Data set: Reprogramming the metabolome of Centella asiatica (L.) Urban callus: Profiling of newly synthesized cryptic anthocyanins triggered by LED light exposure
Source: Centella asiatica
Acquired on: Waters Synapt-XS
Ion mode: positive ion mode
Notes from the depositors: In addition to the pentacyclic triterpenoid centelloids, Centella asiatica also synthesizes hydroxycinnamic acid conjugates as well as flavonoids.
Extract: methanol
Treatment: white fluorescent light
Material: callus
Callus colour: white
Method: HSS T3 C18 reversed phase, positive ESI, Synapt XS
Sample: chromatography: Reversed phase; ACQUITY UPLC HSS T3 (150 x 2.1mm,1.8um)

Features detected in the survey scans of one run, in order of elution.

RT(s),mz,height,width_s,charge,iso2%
475,287.080,4.0e2,3,-,-
475,317.217,3.8e2,2,2,-
475,360.156,2.6e2,2,-,-
475,715.226,2.6e2,2,-,-
475,428.205,2.6e2,1,-,-
476,428.213,2.1e2,3,-,-
476,575.152,2.4e2,3,-,-
476,714.228,3.0e2,1,-,-
476,305.092,7.3e2,3,1,-
476,221.102,4.6e2,2,-,-
477,400.212,3.1e2,1,-,-
477,405.172,5.1e2,3,-,-
477,263.161,4.5e2,2,-,-
478,284.120,5.7e2,2,-,-
478,163.090,4.4e2,2,-,-
478,387.160,2.9e2,2,-,-
478,245.208,7.0e2,3,-,-
478,387.145,3.3e2,2,-,-
478,230.121,3.2e2,3,-,-
478,301.094,2.4e2,3,-,-
478,473.151,6.1e2,3,-,-
478,429.208,2.1e2,2,-,-
478,191.010,2.1e2,5,-,-
479,493.177,5.1e2,9,1,-
479,449.141,3.2e2,4,-,-
479,443.240,5.6e2,3,1,-
479,638.204,2.2e2,2,-,-
479,443.248,4.2e2,3,-,-
479,367.188,2.7e2,1,-,-
480,247.192,2.4e2,2,-,-
480,324.218,4.4e2,3,-,-
480,411.149,2.8e2,2,-,-
480,305.177,6.3e2,2,1,-
480,449.193,3.1e2,2,-,-
480,301.099,2.6e2,6,-,-
480,268.188,5.2e2,2,-,-
480,300.181,4.0e2,3,-,-
480,291.158,5.1e2,3,-,-
480,190.107,3.1e2,2,-,-
481,248.135,4.3e2,2,-,-
481,291.162,4.0e2,3,-,-
481,440.155,3.3e2,3,-,-
481,440.147,2.6e2,2,-,-
481,289.097,2.9e2,2,-,-
482,422.241,7.1e2,4,-,-
482,268.191,3.1e2,1,-,-
482,163.053,2.6e2,3,-,-
482,245.112,2.2e2,1,-,-
482,337.122,4.6e2,3,-,-
483,305.178,2.1e2,2,-,-
483,247.188,2.4e2,11,-,-
484,195.132,3.9e2,3,-,-
484,553.335,3.6e2,2,-,-
484,179.085,3.8e2,3,-,-
484,553.357,4.3e2,1,-,-
484,351.139,2.3e2,3,-,-
484,535.223,4.1e2,2,-,-
484,197.100,2.3e2,3,-,-
485,404.193,3.2e2,2,-,-
485,554.157,2.9e2,3,-,-
485,411.129,4.7e2,6,1,16
485,366.318,4.1e2,2,-,-
486,433.160,6.0e2,3,-,-
486,177.068,2.4e2,3,-,-
487,425.242,3.2e2,4,-,-
487,425.232,3.4e2,3,-,-
487,305.087,2.2e2,1,-,-
487,305.128,3.3e2,2,-,-
487,364.302,2.5e2,2,-,-
488,288.084,3.4e2,6,-,-
488,441.271,2.4e2,3,-,-
488,308.121,2.2e2,2,-,-
488,1069.300,5.1e2,2,-,-
488,539.298,2.1e2,2,-,-
488,1087.294,2.3e2,2,-,-
488,1087.333,2.2e2,2,1,-
489,535.488,4.5e2,2,1,-
489,1070.333,2.2e2,2,-,-
489,177.072,4.7e2,4,-,-
491,275.163,2.1e2,1,-,-
491,565.211,2.1e2,1,-,-
491,280.118,2.1e2,3,-,-
491,200.006,3.5e2,14,-,-
491,535.195,3.0e2,2,-,-
491,163.091,2.4e2,2,-,-
491,223.118,3.6e2,3,-,-
492,223.115,3.7e2,2,-,-
492,534.167,2.9e2,4,-,-
492,420.227,3.0e2,2,-,-
492,425.178,2.4e2,2,-,-
493,354.233,7.0e2,2,-,-
493,519.156,3.3e2,4,-,-
493,339.139,7.0e2,3,1,-
493,334.122,6.0e2,3,-,-
493,252.110,5.5e2,3,-,-
493,517.183,4.1e2,2,1,-
493,405.208,3.1e2,2,-,-
494,344.259,7.5e2,3,-,-
494,355.138,6.5e2,3,-,-
494,405.216,2.2e2,2,-,-
494,354.318,2.2e2,5,-,-
494,349.212,5.5e2,2,-,-
494,420.241,3.0e2,2,-,-
494,447.209,2.7e2,2,-,-
494,327.229,2.5e2,3,-,-
494,219.130,2.1e2,2,-,-
494,435.160,2.4e2,2,-,-
495,511.192,4.9e2,3,1,-
495,263.164,4.2e2,2,-,-
495,511.184,5.6e2,3,-,-
495,331.149,3.4e2,2,-,-
495,457.207,2.6e2,2,-,-
495,564.180,2.3e2,3,-,-
495,506.230,7.5e2,3,1,-
495,453.177,2.2e2,3,-,-
495,349.161,3.5e2,3,-,-
495,265.130,2.8e2,3,-,-
495,435.169,2.7e2,3,-,-
496,247.190,2.1e2,4,-,-
496,354.311,2.1e2,4,-,-
496,331.145,2.6e2,1,-,-
496,314.176,2.6e2,3,-,-
496,519.223,2.2e2,2,-,-
496,725.227,2.2e2,3,-,-
496,417.172,2.1e2,3,-,-
496,405.210,4.4e2,3,-,-
496,446.214,3.6e2,3,-,-
496,357.164,3.0e2,2,-,-
497,405.204,5.0e2,3,-,-
498,302.176,2.3e2,3,-,-
498,294.145,2.3e2,1,-,-
498,389.187,5.2e2,2,-,-
498,324.226,3.2e2,2,-,-
498,426.237,3.2e2,2,-,-
498,161.074,3.1e2,2,-,-
498,171.115,2.8e2,10,-,-
499,477.230,5.6e2,1,-,-
499,389.192,3.4e2,2,-,-
499,497.148,3.0e2,2,-,-
499,275.128,2.9e2,2,-,-
499,578.208,2.7e2,2,-,-
499,445.196,2.7e2,3,-,-
499,482.177,6.0e2,2,-,-
499,394.146,3.5e2,2,-,-
499,306.137,3.3e2,3,-,-
499,725.220,2.6e2,4,-,-
500,467.196,6.8e2,2,1,-
500,171.166,2.6e2,4,-,-
500,280.138,2.5e2,3,-,-
500,448.175,2.5e2,1,-,-
500,393.187,7.3e2,2,-,-
500,306.125,3.3e2,2,-,-
501,187.143,2.3e2,5,-,-
501,340.190,4.0e2,2,-,-
501,377.181,4.8e2,2,1,-
501,224.142,2.5e2,1,-,-
501,553.171,6.1e2,2,1,-
501,724.221,5.6e2,8,-,-
501,410.232,2.2e2,1,-,-
501,549.168,4.4e2,1,-,-
502,390.237,2.7e2,4,-,-
502,525.209,2.4e2,3,-,-
502,429.142,6.1e2,3,1,-
502,525.215,2.4e2,3,1,-
502,347.180,7.3e2,2,1,-
502,218.122,3.6e2,2,-,-
502,485.206,2.8e2,3,-,-
502,525.200,2.5e2,3,1,-
502,470.338,4.6e2,3,-,-
502,354.314,2.8e2,7,-,-
502,412.163,2.2e2,3,-,-
503,585.206,2.4e2,3,-,-
503,467.136,2.3e2,3,-,-
503,224.148,3.6e2,16,-,-
503,200.004,2.6e2,3,-,-
503,481.176,2.6e2,1,-,-
504,551.156,7.3e2,3,1,-
504,489.251,4.4e2,2,-,-
504,364.220,2.7e2,2,-,-
504,579.174,2.3e2,3,-,-
504,171.115,2.3e2,5,-,-
504,740.297,7.9e2,4,1,-
504,741.312,3.6e2,3,-,-
504,445.205,2.1e2,3,-,-
504,261.147,4.3e2,3,-,-
504,354.177,4.0e2,3,-,-
505,247.188,3.5e2,17,-,-
505,324.135,2.6e2,3,-,-
506,550.177,3.0e2,6,-,-
506,471.188,2.8e2,3,-,-
506,424.788,3.3e2,3,2,-
506,354.316,2.9e2,5,-,-
506,476.230,2.4e2,2,-,-
506,243.156,5.1e2,3,-,-
506,224.147,2.8e2,5,-,-
507,441.141,4.9e2,2,-,-
507,171.164,2.5e2,16,-,-
507,221.102,2.2e2,3,-,-
507,395.178,5.2e2,3,1,-
507,200.007,3.4e2,10,-,-
